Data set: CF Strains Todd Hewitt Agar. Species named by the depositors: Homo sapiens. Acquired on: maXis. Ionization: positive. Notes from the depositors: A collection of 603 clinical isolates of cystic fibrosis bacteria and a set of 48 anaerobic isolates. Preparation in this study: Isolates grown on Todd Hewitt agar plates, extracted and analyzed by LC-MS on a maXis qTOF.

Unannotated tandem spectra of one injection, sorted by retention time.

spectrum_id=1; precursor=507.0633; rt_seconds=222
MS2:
156.0088 ... 127
194.0866 ... 125
204.9866 ... 115
223.1292 ... 229
285.0078 ... 127
307.0036 ... 268
308.0067 ... 153
309.0057 ... 123
322.9631 ... 113
340.9751 ... 137
358.9903 ... 427
376.9972 ... 237
407.0940 ... 121
408.1777 ... 115
415.0157 ... 1000
416.0194 ... 426
417.0137 ... 431
435.0347 ... 111

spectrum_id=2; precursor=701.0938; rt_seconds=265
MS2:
111.0766 ... 47
278.2051 ... 57
287.8803 ... 52
327.1264 ... 49
333.0622 ... 477
334.0738 ... 114
335.0586 ... 50
349.0327 ... 46
355.0414 ... 1000
356.0468 ... 209
357.0405 ... 96
368.0323 ... 48
387.0432 ... 103
400.8678 ... 53
407.0247 ... 51
471.0793 ... 52
489.0850 ... 56
663.1168 ... 53

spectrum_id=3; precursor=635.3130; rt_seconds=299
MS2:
105.0695 ... 86
129.0721 ... 87
228.1293 ... 86
233.1312 ... 146
233.1741 ... 87
276.9961 ... 83
277.9961 ... 92
278.1924 ... 1000
279.1917 ... 271
306.0237 ... 107
312.1216 ... 397
324.9904 ... 103
332.0235 ... 83
332.9550 ... 95
430.2059 ... 80
475.9456 ... 87
528.1310 ... 89
603.4578 ... 104

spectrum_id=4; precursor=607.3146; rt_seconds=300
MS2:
105.0671 ... 58
117.0689 ... 55
118.0742 ... 53
160.9734 ... 68
193.1012 ... 54
213.0035 ... 67
233.1311 ... 184
234.1379 ... 93
278.1894 ... 1000
278.2577 ... 73
279.1949 ... 294
279.2304 ... 59
280.1967 ... 99
280.2445 ... 56
329.0237 ... 66
384.6720 ... 52
417.1694 ... 61
530.0605 ... 56

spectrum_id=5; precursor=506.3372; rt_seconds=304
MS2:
124.1159 ... 694
131.0013 ... 574
178.1192 ... 602
186.9685 ... 676
191.1037 ... 676
200.9756 ... 528
264.1721 ... 528
265.9586 ... 537
278.1882 ... 824
301.0228 ... 768
324.9977 ... 602
335.0297 ... 546
339.6887 ... 694
341.2358 ... 1000
374.9828 ... 574
415.2792 ... 546
445.2785 ... 602
506.3368 ... 796

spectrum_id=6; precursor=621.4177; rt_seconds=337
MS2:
98.9761 ... 115
102.0573 ... 104
151.0058 ... 130
247.9192 ... 97
296.1586 ... 95
296.9734 ... 99
309.9485 ... 108
322.1011 ... 181
328.1625 ... 108
330.1389 ... 101
334.9713 ... 99
363.7808 ... 112
390.9042 ... 106
526.4875 ... 97
538.7645 ... 112
599.8056 ... 132
618.3155 ... 106
621.4158 ... 1000

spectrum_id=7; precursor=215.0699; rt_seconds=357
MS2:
97.9956 ... 98
112.9680 ... 103
112.9919 ... 87
131.0035 ... 96
140.0604 ... 95
151.1698 ... 96
152.0289 ... 78
155.0711 ... 71
156.0810 ... 95
161.0642 ... 67
184.1109 ... 772
185.1109 ... 88
187.1288 ... 108
194.1025 ... 84
196.1073 ... 159
204.0641 ... 91
212.1051 ... 1000
213.1056 ... 88

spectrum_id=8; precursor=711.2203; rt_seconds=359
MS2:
268.0968 ... 186
314.1357 ... 88
336.1221 ... 121
336.1620 ... 24
337.1290 ... 30
338.1242 ... 26
370.0439 ... 28
388.0678 ... 36
398.0410 ... 25
398.0894 ... 821
399.0945 ... 167
400.0946 ... 67
415.9997 ... 25
416.1010 ... 1000
416.1829 ... 28
417.1026 ... 253
418.1068 ... 34
711.2198 ... 60

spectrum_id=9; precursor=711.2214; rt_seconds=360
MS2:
86.0971 ... 36
244.7932 ... 28
268.0965 ... 111
314.1349 ... 59
333.1188 ... 27
336.1217 ... 98
338.1154 ... 23
370.0519 ... 30
398.0913 ... 810
398.1914 ... 56
399.0949 ... 295
400.0925 ... 82
416.1013 ... 1000
417.1020 ... 222
418.1030 ... 68
434.1030 ... 31
490.1827 ... 24
711.2187 ... 66

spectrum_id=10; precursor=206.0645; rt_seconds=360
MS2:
112.0299 ... 211
118.9400 ... 142
121.0129 ... 123
136.9281 ... 120
140.1524 ... 199
149.0559 ... 158
165.0702 ... 167
167.0735 ... 243
178.0053 ... 136
179.1529 ... 136
181.9952 ... 136
182.0945 ... 85
184.1097 ... 1000
185.1221 ... 413
188.8708 ... 91
195.0539 ... 243
200.1425 ... 240

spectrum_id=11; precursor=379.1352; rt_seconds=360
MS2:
268.0962 ... 323
269.0988 ... 75
305.0810 ... 49
314.0844 ... 235
315.0865 ... 43
319.0974 ... 100
328.1017 ... 464
329.1026 ... 58
330.0995 ... 29
333.1112 ... 392
334.1123 ... 31
336.1195 ... 598
337.1257 ... 111
341.9938 ... 28
342.1170 ... 1000
343.1194 ... 116
344.1154 ... 40
370.0899 ... 38

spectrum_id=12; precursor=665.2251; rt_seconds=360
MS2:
92.0017 ... 35
107.0575 ... 34
336.1217 ... 123
337.1219 ... 89
342.1106 ... 35
342.1389 ... 38
352.0923 ... 1000
352.1512 ... 63
353.0972 ... 201
354.0941 ... 47
357.1125 ... 38
390.0980 ... 38
406.0809 ... 33
452.1808 ... 41
479.9664 ... 38
537.8890 ... 35
552.0196 ... 42
644.9745 ... 51

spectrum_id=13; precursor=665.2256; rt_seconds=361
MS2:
162.0513 ... 51
254.0135 ... 48
268.0868 ... 52
280.1354 ... 53
321.0468 ... 57
325.7191 ... 50
333.1191 ... 54
336.1188 ... 165
352.0940 ... 1000
353.0965 ... 164
353.1481 ... 61
354.0923 ... 160
355.0983 ... 74
384.9226 ... 51
390.1089 ... 57
493.0727 ... 49
497.0491 ... 50
518.0932 ... 52

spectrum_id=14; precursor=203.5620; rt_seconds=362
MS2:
50.9762 ... 438
98.9743 ... 552
100.0809 ... 419
103.0076 ... 428
112.0257 ... 609
113.9656 ... 362
127.0522 ... 390
128.9527 ... 409
132.0867 ... 467
133.0664 ... 248
154.0655 ... 581
177.0571 ... 552
184.1105 ... 1000
185.1161 ... 428

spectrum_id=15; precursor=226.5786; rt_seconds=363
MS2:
88.9331 ... 407
97.9938 ... 567
98.9723 ... 500
113.9644 ... 527
131.0014 ... 320
131.0834 ... 327
135.1197 ... 333
148.8231 ... 320
153.0408 ... 353
169.0192 ... 360
170.9423 ... 353
177.9656 ... 373
181.0953 ... 667
184.1139 ... 727
207.0508 ... 427
212.1060 ... 1000
213.1082 ... 667
215.0718 ... 340

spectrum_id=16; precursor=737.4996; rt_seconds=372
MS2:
166.9784 ... 62
276.9534 ... 65
283.0306 ... 65
294.1611 ... 62
299.0878 ... 69
307.9991 ... 66
325.1736 ... 61
346.9600 ... 62
378.9199 ... 70
414.4703 ... 72
421.2607 ... 82
509.3561 ... 84
548.9271 ... 86
589.0004 ... 73
603.9617 ... 71
637.0424 ... 66
696.9889 ... 62
737.5015 ... 1000

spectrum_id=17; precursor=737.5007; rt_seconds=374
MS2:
120.9976 ... 70
135.0041 ... 55
151.0049 ... 73
175.1325 ... 69
209.0188 ... 85
234.9627 ... 62
242.0977 ... 59
251.9548 ... 61
344.1772 ... 59
372.9379 ... 68
386.8472 ... 67
502.1449 ... 66
579.8482 ... 56
607.0334 ... 56
614.8509 ... 63
626.2356 ... 66
653.2754 ... 65
737.4996 ... 1000

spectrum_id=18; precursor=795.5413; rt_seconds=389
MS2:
117.0920 ... 168
129.0995 ... 170
211.0040 ... 123
243.0051 ... 135
327.1880 ... 106
430.9576 ... 123
454.9839 ... 128
489.9611 ... 118
512.8126 ... 121
518.8219 ... 123
592.9086 ... 128
659.8165 ... 106
688.8107 ... 121
693.0903 ... 123
716.9211 ... 109
759.3300 ... 109
782.4781 ... 109
795.5446 ... 1000

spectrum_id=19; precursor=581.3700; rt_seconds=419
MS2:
75.9631 ... 101
150.0868 ... 109
164.9273 ... 99
179.0972 ... 101
268.1193 ... 86
295.1884 ... 81
348.9775 ... 81
353.0109 ... 86
357.3043 ... 79
371.1629 ... 109
380.9467 ... 99
395.8769 ... 92
400.3192 ... 108
449.2563 ... 79
543.1812 ... 93
546.9916 ... 86
578.3896 ... 78
581.3626 ... 1000

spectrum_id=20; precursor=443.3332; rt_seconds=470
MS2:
121.9022 ... 106
140.0674 ... 134
156.0554 ... 132
180.9799 ... 77
218.0494 ... 89
220.8677 ... 102
223.0445 ... 89
228.9767 ... 110
278.2182 ... 100
285.1847 ... 89
285.2653 ... 110
286.2062 ... 106
305.9889 ... 96
341.1960 ... 124
404.9815 ... 83
430.9070 ... 89
441.3983 ... 87
443.3308 ... 1000

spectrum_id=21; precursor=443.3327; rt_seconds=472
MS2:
83.0532 ... 126
160.0819 ... 78
181.0229 ... 60
181.9682 ... 53
195.0593 ... 100
215.9207 ... 50
226.9479 ... 66
237.2229 ... 68
273.1782 ... 42
275.9583 ... 78
286.9939 ... 75
301.1056 ... 88
307.9779 ... 109
332.0490 ... 50
346.8671 ... 53
401.1783 ... 52
441.3065 ... 81
443.3352 ... 1000

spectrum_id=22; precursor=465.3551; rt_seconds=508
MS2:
196.8909 ... 137
198.9661 ... 74
222.8879 ... 80
223.0630 ... 116
271.1127 ... 106
274.0962 ... 133
292.1941 ... 90
311.0843 ... 126
313.2725 ... 126
315.1966 ... 70
323.2162 ... 88
351.1164 ... 96
353.2219 ... 171
373.4262 ... 92
382.9245 ... 68
447.0641 ... 82
463.2390 ... 52
465.3565 ... 1000

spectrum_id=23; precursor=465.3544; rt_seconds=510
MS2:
109.1036 ... 52
111.1166 ... 68
134.9581 ... 52
140.0725 ... 79
151.0822 ... 106
193.1625 ... 62
230.2486 ... 93
233.0746 ... 68
244.8526 ... 68
250.9717 ... 104
311.2912 ... 52
329.2374 ... 103
345.2592 ... 58
353.2260 ... 79
355.0807 ... 88
409.9142 ... 84
463.2988 ... 77
465.3559 ... 1000

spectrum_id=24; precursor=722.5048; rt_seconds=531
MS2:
87.0423 ... 101
225.1401 ... 84
447.7282 ... 107
448.8309 ... 112
486.8945 ... 112
495.2659 ... 176
551.3369 ... 151
551.4176 ... 164
552.3343 ... 136
578.5476 ... 109
607.3873 ... 92
663.3190 ... 93
663.4570 ... 138
663.4982 ... 128
664.4373 ... 113
685.4344 ... 1000
685.5191 ... 109
686.4430 ... 316

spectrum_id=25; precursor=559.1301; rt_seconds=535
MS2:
87.0478 ... 182
177.0226 ... 115
247.8944 ... 117
268.9985 ... 135
285.0172 ... 115
311.1643 ... 125
316.9454 ... 107
340.7778 ... 105
342.0524 ... 119
356.0690 ... 127
371.0973 ... 211
409.9094 ... 105
413.9886 ... 180
483.7318 ... 104
524.3372 ... 129
556.4839 ... 113
557.4982 ... 123
559.1304 ... 1000

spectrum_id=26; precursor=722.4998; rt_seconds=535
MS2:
107.0040 ... 79
138.0702 ... 74
162.0573 ... 71
226.9599 ... 93
239.0667 ... 92
273.1848 ... 72
336.0785 ... 83
370.9748 ... 83
495.2838 ... 99
510.9498 ... 78
551.3239 ... 96
551.3666 ... 72
578.5419 ... 76
601.4765 ... 109
609.3982 ... 154
664.4435 ... 124
685.4354 ... 1000
686.4372 ... 199

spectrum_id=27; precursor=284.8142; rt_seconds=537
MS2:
86.0564 ... 847
118.0850 ... 1000
134.0954 ... 958
146.0613 ... 472
158.9669 ... 583
160.9304 ... 944
175.0666 ... 931
186.0526 ... 847
187.0553 ... 542
187.8663 ... 792
188.0626 ... 861
200.0689 ... 806
211.1391 ... 486
226.2564 ... 708
242.2520 ... 528
251.9102 ... 736
282.2982 ... 569
283.3077 ... 833

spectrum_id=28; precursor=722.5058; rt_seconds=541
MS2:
275.0546 ... 34
367.2721 ... 29
457.2084 ... 29
458.1441 ... 36
495.2542 ... 31
551.3368 ... 33
553.4266 ... 28
561.4949 ... 29
601.4905 ... 38
601.7607 ... 37
602.4974 ... 37
607.3850 ... 104
663.4628 ... 50
663.7388 ... 36
664.4482 ... 55
685.3541 ... 36
685.4352 ... 1000
686.4399 ... 113

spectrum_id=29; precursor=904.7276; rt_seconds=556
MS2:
117.0936 ... 151
119.0853 ... 156
140.0888 ... 177
172.1164 ... 201
226.2150 ... 137
241.1862 ... 166
242.2847 ... 1000
243.2877 ... 206
323.2336 ... 161
579.2838 ... 132
590.0992 ... 158
607.3846 ... 304
643.3852 ... 141
650.7428 ... 134
663.4619 ... 189
753.9050 ... 134
783.4232 ... 141
876.6259 ... 187

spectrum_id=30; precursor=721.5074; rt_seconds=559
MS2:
278.1855 ... 101
326.1710 ... 93
360.7658 ... 98
364.1796 ... 91
401.7483 ... 91
472.7381 ... 95
551.3303 ... 266
552.3428 ... 121
553.4124 ... 104
577.5317 ... 95
601.4843 ... 91
607.3858 ... 302
608.3879 ... 170
663.4541 ... 250
683.5560 ... 106
685.4368 ... 1000
686.4260 ... 111
719.4885 ... 130

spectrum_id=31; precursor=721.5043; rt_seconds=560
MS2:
117.0892 ... 92
157.1003 ... 116
202.8993 ... 91
240.8557 ... 104
364.1905 ... 97
385.1675 ... 100
439.2310 ... 88
495.2661 ... 111
496.2843 ... 146
546.6096 ... 90
551.3266 ... 374
607.3911 ... 182
608.3813 ... 98
663.4489 ... 178
685.4349 ... 1000
685.5390 ... 131
686.4371 ... 155
687.7610 ... 91

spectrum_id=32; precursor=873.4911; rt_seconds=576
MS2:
120.9694 ... 105
195.1458 ... 90
199.1680 ... 85
200.8633 ... 102
215.1216 ... 102
229.1637 ... 94
292.0922 ... 85
311.2579 ... 1000
343.1349 ... 102
368.3612 ... 88
411.1831 ... 119
477.2880 ... 100
482.4745 ... 105
563.3906 ... 131
565.1094 ... 95
565.6105 ... 87
578.9784 ... 92
740.9225 ... 87

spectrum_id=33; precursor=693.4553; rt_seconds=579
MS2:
97.0985 ... 73
137.1329 ... 83
194.1582 ... 71
226.9482 ... 78
227.1968 ... 74
299.1257 ... 72
327.1735 ... 74
384.6883 ... 71
437.2123 ... 87
439.2964 ... 73
505.3495 ... 127
506.3537 ... 86
597.4817 ... 71
644.3336 ... 71
646.9451 ... 72
691.3587 ... 103
691.4406 ... 122
693.4556 ... 1000

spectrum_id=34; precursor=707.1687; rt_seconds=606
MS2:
107.9666 ... 133
223.0599 ... 127
225.0356 ... 140
282.0484 ... 133
366.0220 ... 140
371.0988 ... 243
373.1006 ... 197
380.2487 ... 182
421.2446 ... 131
442.9499 ... 127
562.4883 ... 186
602.9219 ... 125
607.3937 ... 190
641.4700 ... 137
663.4491 ... 192
664.4436 ... 131
705.5143 ... 235
707.1706 ... 1000

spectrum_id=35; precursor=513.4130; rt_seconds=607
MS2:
144.0244 ... 141
184.8941 ... 87
237.2143 ... 87
256.2606 ... 99
273.9350 ... 83
284.2665 ... 87
312.7977 ... 95
312.9384 ... 88
314.9426 ... 80
319.0660 ... 93
326.9833 ... 111
344.2442 ... 103
426.2415 ... 87
426.8245 ... 125
469.3432 ... 104
510.2591 ... 95
510.8445 ... 87
513.4111 ... 1000

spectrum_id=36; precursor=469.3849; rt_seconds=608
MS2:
135.0067 ... 104
154.0805 ... 171
176.0642 ... 102
184.8889 ... 149
188.1015 ... 85
207.0981 ... 75
232.2469 ... 75
247.2444 ... 82
254.2467 ... 89
270.2363 ... 99
284.8119 ... 88
338.9902 ... 89
403.3922 ... 104
422.9973 ... 86
451.2221 ... 78
467.1194 ... 77
467.3601 ... 89
469.3880 ... 1000

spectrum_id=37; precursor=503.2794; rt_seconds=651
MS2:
90.9766 ... 133
141.0525 ... 113
161.0187 ... 131
162.0601 ... 126
184.8876 ... 110
198.9234 ... 115
202.9671 ... 108
228.0511 ... 97
248.2103 ... 97
257.1464 ... 126
277.3037 ... 101
320.8606 ... 99
357.2433 ... 117
399.2339 ... 144
445.2696 ... 106
457.2774 ... 214
501.4806 ... 126
503.2808 ... 1000

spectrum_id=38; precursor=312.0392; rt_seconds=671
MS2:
48.9083 ... 697
90.9786 ... 641
106.9546 ... 787
107.9684 ... 517
147.0674 ... 641
151.0208 ... 540
157.0927 ... 775
158.9570 ... 562
175.0574 ... 528
182.1210 ... 517
184.8839 ... 629
186.0570 ... 652
189.0727 ... 1000
213.1139 ... 719
251.2293 ... 573
252.9906 ... 596
269.3016 ... 663
310.1340 ... 596

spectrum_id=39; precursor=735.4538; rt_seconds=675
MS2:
186.1214 ... 171
216.8214 ... 111
220.9566 ... 157
226.9492 ... 140
288.1907 ... 116
327.2379 ... 133
377.3193 ... 135
389.2437 ... 130
439.1460 ... 108
458.8458 ... 128
467.1956 ... 118
469.2388 ... 149
495.0072 ... 137
623.0953 ... 145
643.9748 ... 116
689.4285 ... 108
733.5414 ... 130
735.4520 ... 1000

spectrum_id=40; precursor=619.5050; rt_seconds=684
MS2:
137.0668 ... 1000
175.0335 ... 667
176.0740 ... 845
205.1031 ... 690
216.9283 ... 702
219.0993 ... 726
226.9484 ... 714
236.8439 ... 726
242.9495 ... 714
341.1162 ... 964
381.2187 ... 726
511.6880 ... 869
548.9699 ... 690
559.5258 ... 857
583.9012 ... 726
617.5266 ... 976
617.9219 ... 797
619.5081 ... 869

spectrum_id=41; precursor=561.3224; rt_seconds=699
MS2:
98.0590 ... 178
110.0339 ... 172
157.0510 ... 246
158.9701 ... 226
162.0553 ... 199
175.0363 ... 249
175.0818 ... 172
201.1623 ... 195
236.9727 ... 209
248.8915 ... 172
273.9715 ... 172
347.0572 ... 189
357.1509 ... 172
434.0549 ... 259
529.3810 ... 175
559.3818 ... 805
559.5114 ... 293
561.3273 ... 1000

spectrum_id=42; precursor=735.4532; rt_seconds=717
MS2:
90.9732 ... 156
175.0383 ... 126
226.9499 ... 408
258.9515 ... 117
284.8802 ... 158
297.9755 ... 135
304.8920 ... 158
324.9054 ... 114
368.9873 ... 126
429.1811 ... 151
481.3094 ... 182
615.7448 ... 126
655.9420 ... 124
656.9861 ... 117
664.7898 ... 154
717.0495 ... 138
732.5054 ... 117
735.4478 ... 1000

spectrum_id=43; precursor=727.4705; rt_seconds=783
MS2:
87.0497 ... 94
123.0443 ... 105
133.0916 ... 74
160.1272 ... 85
200.1144 ... 84
226.9518 ... 132
229.1457 ... 77
311.1998 ... 88
397.9324 ... 79
399.2620 ... 79
456.8334 ... 90
526.9860 ... 76
591.3122 ... 74
685.4349 ... 1000
686.4401 ... 460
687.4483 ... 133
725.0076 ... 79
725.5001 ... 76

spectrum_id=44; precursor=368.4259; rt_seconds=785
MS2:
95.0956 ... 62
101.0581 ... 43
107.9752 ... 51
133.0897 ... 44
162.0497 ... 80
176.0750 ... 60
184.1719 ... 45
184.8929 ... 59
199.0506 ... 50
222.9121 ... 56
237.0372 ... 78
267.2679 ... 42
286.2110 ... 42
287.9727 ... 51
324.3297 ... 164
325.3329 ... 56
351.2363 ... 49
368.4281 ... 1000

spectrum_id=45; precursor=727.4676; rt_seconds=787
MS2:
177.1156 ... 95
219.9244 ... 110
226.9526 ... 250
258.1621 ... 103
261.1637 ... 102
336.9255 ... 99
352.9045 ... 166
353.9234 ... 102
388.8409 ... 99
397.3344 ... 125
420.8741 ... 140
465.8959 ... 99
491.8733 ... 99
527.1602 ... 113
685.4341 ... 1000
686.4376 ... 525
686.7123 ... 105
727.4622 ... 236

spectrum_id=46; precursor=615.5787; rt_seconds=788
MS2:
133.0895 ... 142
158.9618 ... 140
162.0552 ... 160
175.9534 ... 155
176.0633 ... 133
185.8806 ... 146
201.9609 ... 119
204.9808 ... 126
216.9223 ... 344
226.9512 ... 556
274.9989 ... 131
296.3341 ... 133
327.0446 ... 124
352.8060 ... 149
365.0001 ... 151
550.4476 ... 124
553.0719 ... 122
615.5790 ... 1000

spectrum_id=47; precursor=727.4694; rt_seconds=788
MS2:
177.1156 ... 97
206.1266 ... 95
216.9273 ... 103
226.9520 ... 141
244.1626 ... 101
284.9138 ... 100
318.9667 ... 95
352.8978 ... 162
420.8864 ... 101
454.8699 ... 95
685.4376 ... 1000
685.5272 ... 141
686.4341 ... 324
686.9136 ... 95
687.4382 ... 166
688.4385 ... 125
694.9764 ... 114
727.4595 ... 174

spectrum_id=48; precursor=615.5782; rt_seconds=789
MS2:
90.9780 ... 135
140.9539 ... 86
170.9659 ... 93
216.9312 ... 155
226.9560 ... 85
227.9528 ... 117
258.0566 ... 101
276.9406 ... 91
298.0372 ... 111
371.1623 ... 88
551.2873 ... 95
565.3741 ... 86
574.3717 ... 91
574.5099 ... 86
611.8588 ... 88
612.9066 ... 111
613.5383 ... 86
615.5851 ... 1000

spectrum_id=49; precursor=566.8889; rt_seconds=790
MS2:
90.9774 ... 195
123.1195 ... 67
158.9651 ... 413
163.0590 ... 68
176.0642 ... 121
226.9516 ... 1000
228.9566 ... 66
281.3016 ... 62
282.2843 ... 135
284.2835 ... 65
311.3024 ... 67
312.3271 ... 66
389.1743 ... 66
430.9335 ... 75
442.1143 ... 69
535.7439 ... 60
564.3919 ... 62
564.5903 ... 66

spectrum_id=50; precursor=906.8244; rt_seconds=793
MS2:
158.9622 ... 370
176.0692 ... 171
216.9183 ... 173
221.0869 ... 179
226.9488 ... 847
294.9399 ... 191
309.9666 ... 168
311.2629 ... 171
320.1212 ... 161
362.9267 ... 689
363.9305 ... 222
379.9115 ... 202
430.9145 ... 1000
439.0674 ... 168
498.9027 ... 309
566.8891 ... 428
634.8824 ... 212
711.8203 ... 194

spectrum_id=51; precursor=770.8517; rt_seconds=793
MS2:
87.0423 ... 111
158.9617 ... 328
159.9639 ... 126
162.9468 ... 109
200.9440 ... 113
218.9373 ... 109
226.9506 ... 1000
294.9372 ... 258
362.9251 ... 584
364.9380 ... 188
430.9137 ... 767
431.9083 ... 166
437.1908 ... 111
498.9010 ... 518
499.9078 ... 222
566.8304 ... 137
566.8901 ... 299
634.8687 ... 311

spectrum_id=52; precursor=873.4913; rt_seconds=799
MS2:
90.9770 ... 62
156.0461 ... 79
158.9726 ... 67
175.1475 ... 81
175.9799 ... 78
211.0361 ... 63
216.9317 ... 66
226.9514 ... 100
310.9584 ... 69
311.2595 ... 1000
311.3091 ... 137
312.2594 ... 459
313.2641 ... 79
387.8734 ... 73
407.9971 ... 75
563.4996 ... 63
622.7797 ... 102
837.4445 ... 63

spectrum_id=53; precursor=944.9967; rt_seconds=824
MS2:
211.0671 ... 873
231.0844 ... 644
629.5129 ... 678
648.9077 ... 747
671.0817 ... 690
671.8441 ... 885
673.9377 ... 988
713.1298 ... 850
715.4037 ... 1000
715.7759 ... 931
732.4604 ... 839
767.3970 ... 850
777.8348 ... 621
788.1199 ... 655
792.6133 ... 621
838.4968 ... 667
877.2725 ... 839
944.9959 ... 736
